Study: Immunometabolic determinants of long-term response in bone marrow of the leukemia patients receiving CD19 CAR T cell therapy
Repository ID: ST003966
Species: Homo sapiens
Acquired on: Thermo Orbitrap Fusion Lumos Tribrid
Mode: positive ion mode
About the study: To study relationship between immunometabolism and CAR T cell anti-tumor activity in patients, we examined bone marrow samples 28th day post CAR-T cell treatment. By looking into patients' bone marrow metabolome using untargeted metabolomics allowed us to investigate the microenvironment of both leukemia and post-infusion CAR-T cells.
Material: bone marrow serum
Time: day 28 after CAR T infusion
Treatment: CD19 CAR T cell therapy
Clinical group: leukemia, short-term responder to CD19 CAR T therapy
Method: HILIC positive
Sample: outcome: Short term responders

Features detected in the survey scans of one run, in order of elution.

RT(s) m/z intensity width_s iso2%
353 137.046 3.0e5 4 -
353 287.201 2.8e5 2 -
353 85.076 3.0e5 5 -
353 240.072 2.9e5 4 -
354 105.110 1.3e6 4 -
354 258.170 2.1e5 6 -
356 105.110 1.3e6 5 -
356 107.049 3.5e5 4 -
356 115.087 2.4e5 4 -
356 118.086 3.1e5 4 -
358 265.177 1.1e6 10 -
358 122.096 3.3e5 5 -
358 206.140 2.4e5 11 -
358 215.096 2.4e5 5 -
358 207.124 2.2e5 6 -
359 156.113 3.7e5 4 -
359 272.186 3.1e5 3 -
360 118.086 2.3e5 2 -
360 130.097 1.7e5 3 -
362 304.212 4.0e5 3 -
362 122.096 3.0e5 4 -
363 713.066 1.2e6 9 74
363 177.044 1.1e6 8 -
363 179.041 1.1e6 8 -
363 711.070 9.3e5 9 -
363 338.050 8.0e5 9 -
363 340.047 6.6e5 8 -
363 285.047 6.6e5 8 -
363 717.061 5.3e5 9 38
363 709.072 4.9e5 8 -
363 287.044 4.4e5 8 -
363 283.050 4.1e5 9 -
363 336.053 3.5e5 9 -
363 342.044 2.3e5 8 -
363 446.054 1.9e5 10 64
363 391.053 1.7e5 8 -
363 181.038 3.5e5 8 -
364 319.165 4.0e5 3 -
365 102.128 1.8e5 28 -
365 208.116 9.7e5 4 -
365 207.113 7.6e5 3 -
365 106.086 4.1e5 13 -
366 126.136 5.2e5 13 -
366 152.071 3.0e5 5 -
366 144.982 9.5e5 11 46
366 266.139 4.6e5 3 -
366 124.076 2.5e5 5 -
367 124.087 7.9e5 5 -
367 464.191 6.2e5 4 -
367 633.256 5.0e5 2 8
367 80.131 3.9e5 5 -
367 170.129 3.8e5 10 -
367 91.054 3.1e5 2 -
367 152.057 2.1e5 3 -
368 287.100 8.4e5 2 -
368 84.044 7.8e5 2 -
368 248.092 3.7e5 2 -
368 81.045 3.7e5 8 -
368 247.108 3.3e5 2 -
368 129.066 2.9e5 2 -
368 117.048 2.3e5 2 -
368 136.076 2.1e5 2 -
368 323.171 6.1e5 3 -
368 224.128 4.6e5 4 -
368 361.274 3.5e5 3 -
368 603.293 3.3e5 3 -
368 621.303 2.2e5 2 -
368 290.160 1.9e5 4 -
369 126.136 6.7e5 4 -
369 202.217 2.2e5 33 -
370 301.118 1.7e5 13 -
370 182.075 1.5e6 8 3
370 246.124 5.6e5 4 -
370 579.293 4.2e5 2 -
370 337.274 4.1e5 3 -
370 196.060 2.5e5 3 -
370 597.303 2.3e5 2 -
371 438.298 1.8e5 2 -
372 287.100 1.6e6 2 -
372 509.335 1.6e6 2 -
372 244.154 1.2e6 3 -
372 130.050 9.1e5 3 -
372 83.060 8.1e5 11 -
372 323.171 7.6e5 2 -
372 146.118 3.6e5 5 -
372 84.044 3.5e5 3 -
372 88.076 3.5e5 11 -
372 285.006 2.7e5 3 -
372 283.008 2.4e5 4 -
372 536.285 2.1e5 3 -
373 124.087 8.1e5 9 -
373 81.045 4.1e5 44 -
373 139.123 3.1e5 22 -
373 111.055 2.8e5 26 -
373 156.984 2.7e5 13 -
373 89.035 2.6e5 4 -
374 184.061 1.7e5 3 -
375 106.086 1.0e6 5 -
375 100.112 2.3e5 12 -
375 534.312 2.1e5 5 -
